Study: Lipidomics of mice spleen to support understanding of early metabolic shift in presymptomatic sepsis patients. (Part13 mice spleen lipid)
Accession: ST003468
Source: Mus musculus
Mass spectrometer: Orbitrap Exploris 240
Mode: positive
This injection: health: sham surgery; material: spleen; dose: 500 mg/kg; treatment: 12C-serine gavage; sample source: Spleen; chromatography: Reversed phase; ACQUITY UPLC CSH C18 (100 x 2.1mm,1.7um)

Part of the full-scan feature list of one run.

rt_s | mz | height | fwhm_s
806 | 1197.220 | 1.3e6 | 27
806 | 670.223 | 4.7e5 | 3
806 | 1043.774 | 4.4e5 | 5
806 | 665.492 | 3.9e5 | 3
806 | 1314.721 | 3.1e5 | 5
806 | 1054.982 | 2.4e5 | 5
806 | 702.413 | 2.1e5 | 10
806 | 1225.325 | 2.1e5 | 8
806 | 1043.371 | 2.0e5 | 5
806 | 1328.980 | 2.0e5 | 6
806 | 984.720 | 1.9e5 | 8
806 | 1314.972 | 1.7e5 | 5
807 | 644.561 | 5.7e5 | 3
807 | 649.517 | 5.7e5 | 3
807 | 969.302 | 4.6e5 | 3
807 | 1055.183 | 3.8e5 | 5
807 | 1078.601 | 2.9e5 | 6
807 | 1043.976 | 2.8e5 | 6
807 | 882.656 | 2.5e5 | 6
807 | 1222.327 | 2.5e5 | 9
807 | 1020.157 | 2.1e5 | 5
807 | 767.575 | 2.0e5 | 4
807 | 1299.708 | 1.8e5 | 4
807 | 258.098 | 1.7e5 | 8
807 | 288.922 | 4.3e5 | 22
807 | 1134.787 | 4.0e5 | 3
807 | 1055.586 | 3.4e5 | 4
807 | 1066.792 | 3.1e5 | 6
807 | 1067.193 | 2.0e5 | 4
807 | 1090.009 | 1.9e5 | 3
808 | 1101.816 | 3.9e5 | 3
808 | 767.146 | 2.9e5 | 5
808 | 921.352 | 2.9e5 | 3
808 | 1066.991 | 2.8e5 | 6
808 | 1020.358 | 2.8e5 | 7
808 | 1090.408 | 2.6e5 | 5
808 | 1055.383 | 2.6e5 | 5
808 | 902.006 | 2.4e5 | 3
808 | 1113.023 | 2.3e5 | 5
808 | 1329.226 | 2.0e5 | 3
808 | 1344.240 | 1.8e5 | 6
809 | 300.145 | 5.4e5 | 21
809 | 670.577 | 2.9e5 | 3
809 | 675.533 | 2.8e5 | 3
809 | 1090.204 | 2.8e5 | 3
809 | 882.492 | 2.7e5 | 5
809 | 784.017 | 2.5e5 | 4
809 | 1078.798 | 2.2e5 | 5
809 | 1343.492 | 1.7e5 | 3
809 | 686.440 | 4.9e5 | 20
809 | 718.610 | 4.8e5 | 6
809 | 1025.262 | 3.6e5 | 5
809 | 1078.400 | 3.4e5 | 5
809 | 1125.033 | 3.2e5 | 6
809 | 1010.253 | 3.0e5 | 5
809 | 921.185 | 2.8e5 | 3
809 | 940.367 | 2.8e5 | 3
809 | 724.536 | 2.8e5 | 8
809 | 580.567 | 2.7e5 | 3
809 | 1125.234 | 2.4e5 | 3
809 | 602.549 | 2.3e5 | 3
809 | 930.691 | 2.2e5 | 3
809 | 242.121 | 2.1e5 | 10
809 | 891.998 | 2.1e5 | 5
809 | 792.306 | 1.8e5 | 3
810 | 989.189 | 2.1e6 | 3
810 | 967.212 | 1.5e6 | 3
810 | 1176.289 | 6.9e5 | 5
810 | 1118.223 | 5.6e5 | 4
810 | 1165.284 | 4.4e5 | 5
810 | 704.559 | 4.3e5 | 4
810 | 1011.249 | 4.2e5 | 3
810 | 1085.344 | 4.2e5 | 3
810 | 1175.284 | 3.7e5 | 5
810 | 901.839 | 3.7e5 | 5
810 | 872.651 | 3.6e5 | 7
810 | 950.203 | 3.3e5 | 5
810 | 877.161 | 3.3e5 | 3
810 | 1113.424 | 3.2e5 | 5
810 | 1140.211 | 3.2e5 | 3
810 | 930.859 | 3.1e5 | 3
810 | 1084.345 | 2.9e5 | 5
810 | 1136.438 | 2.9e5 | 3
810 | 1101.614 | 2.7e5 | 5
810 | 1155.182 | 2.7e5 | 3
810 | 1136.842 | 2.5e5 | 4
810 | 1113.628 | 2.5e5 | 5
810 | 1174.285 | 2.3e5 | 5
810 | 800.313 | 2.1e5 | 5
810 | 792.451 | 1.9e5 | 4
811 | 850.271 | 4.8e5 | 7
811 | 1136.640 | 4.4e5 | 3
811 | 846.630 | 2.8e5 | 3
811 | 959.715 | 2.3e5 | 5
811 | 1148.449 | 2.2e5 | 3
811 | 1160.258 | 2.1e5 | 3
811 | 558.421 | 1.9e5 | 5
811 | 808.748 | 1.7e5 | 3
811 | 548.504 | 1.9e6 | 5
811 | 850.669 | 1.7e6 | 6
811 | 569.434 | 7.9e5 | 5
811 | 848.272 | 6.8e5 | 7
811 | 590.551 | 3.1e5 | 3
811 | 224.128 | 3.0e5 | 12
811 | 1159.857 | 2.3e5 | 3
811 | 1342.334 | 2.1e5 | 4
811 | 338.342 | 2.1e5 | 9
811 | 826.569 | 1.8e5 | 3
812 | 817.192 | 1.4e6 | 3
812 | 980.333 | 1.4e6 | 4
812 | 862.287 | 1.2e6 | 3
812 | 998.293 | 6.2e5 | 3
812 | 929.223 | 3.4e5 | 3
812 | 576.535 | 3.1e5 | 4
812 | 932.221 | 3.0e5 | 3
812 | 1223.249 | 2.4e5 | 4
812 | 1449.158 | 1.8e5 | 3
812 | 1159.657 | 1.7e5 | 3
813 | 667.527 | 7.5e5 | 4
813 | 945.199 | 7.3e5 | 3
813 | 930.219 | 5.3e5 | 3
813 | 684.203 | 2.7e5 | 12
813 | 1284.274 | 2.2e5 | 7
813 | 274.274 | 1.8e5 | 9
813 | 662.572 | 9.2e5 | 4
813 | 686.572 | 8.1e5 | 4
813 | 691.529 | 6.0e5 | 3
813 | 1389.189 | 3.4e5 | 3
813 | 683.501 | 3.2e5 | 3
813 | 796.665 | 2.8e5 | 3
813 | 880.157 | 2.2e5 | 5
813 | 484.384 | 2.1e5 | 11
814 | 989.189 | 1.7e6 | 3
814 | 1058.255 | 1.1e6 | 3
814 | 1007.344 | 1.0e6 | 3
814 | 909.281 | 9.1e5 | 3
814 | 908.281 | 8.6e5 | 3
814 | 993.190 | 7.4e5 | 3
814 | 752.560 | 6.6e5 | 5
814 | 1114.317 | 5.4e5 | 2
814 | 1116.318 | 5.2e5 | 2
814 | 707.500 | 5.0e5 | 4
814 | 512.416 | 3.3e5 | 16
814 | 682.487 | 2.7e5 | 11
814 | 978.761 | 2.7e5 | 13
814 | 283.175 | 2.3e5 | 10
814 | 388.254 | 1.9e5 | 10
815 | 1008.355 | 1.6e6 | 3
815 | 1010.357 | 1.1e6 | 3
815 | 889.232 | 7.1e5 | 2
815 | 760.583 | 3.6e5 | 5
815 | 731.519 | 2.6e5 | 3
815 | 361.366 | 2.4e5 | 12
815 | 424.363 | 2.4e5 | 10
815 | 223.064 | 1.9e5 | 11
815 | 876.684 | 1.9e6 | 4
815 | 1038.320 | 1.7e6 | 3
815 | 1139.255 | 1.3e6 | 8
816 | 892.298 | 1.8e6 | 3
816 | 806.605 | 1.7e6 | 5
816 | 826.668 | 1.3e6 | 6
816 | 802.572 | 6.4e5 | 4
816 | 304.300 | 5.5e5 | 6
817 | 359.029 | 1.9e6 | 4
817 | 1111.288 | 1.8e6 | 4
817 | 299.062 | 1.6e6 | 4
817 | 355.070 | 1.6e6 | 3
817 | 800.653 | 1.2e6 | 6
817 | 426.319 | 1.1e6 | 4
817 | 972.734 | 1.1e6 | 3
817 | 268.979 | 9.1e5 | 5
817 | 285.009 | 8.6e5 | 3
817 | 897.637 | 7.8e5 | 5
817 | 980.591 | 7.4e5 | 3
817 | 668.621 | 7.3e5 | 5
817 | 537.535 | 5.5e5 | 14
817 | 225.043 | 4.8e5 | 5
817 | 1196.220 | 2.0e6 | 27
817 | 903.654 | 1.9e6 | 4
817 | 1148.460 | 1.7e6 | 3
817 | 1173.337 | 1.3e6 | 4
817 | 287.086 | 8.9e5 | 3
817 | 286.586 | 8.3e5 | 3
817 | 286.836 | 8.2e5 | 3
817 | 1131.306 | 6.4e5 | 3
818 | 825.620 | 1.8e6 | 4
818 | 610.625 | 6.5e5 | 10
818 | 1160.343 | 6.2e5 | 4
818 | 432.280 | 3.9e5 | 9
819 | 693.565 | 2.1e6 | 3
819 | 1194.220 | 1.7e6 | 6
819 | 980.333 | 1.4e6 | 3
819 | 953.302 | 1.2e6 | 3
819 | 1250.283 | 1.1e6 | 14
819 | 1198.218 | 8.2e5 | 27
819 | 625.517 | 6.4e5 | 3
819 | 817.193 | 1.0e6 | 3
819 | 1120.223 | 8.3e5 | 3
819 | 688.609 | 8.1e5 | 3
819 | 1118.226 | 6.8e5 | 3
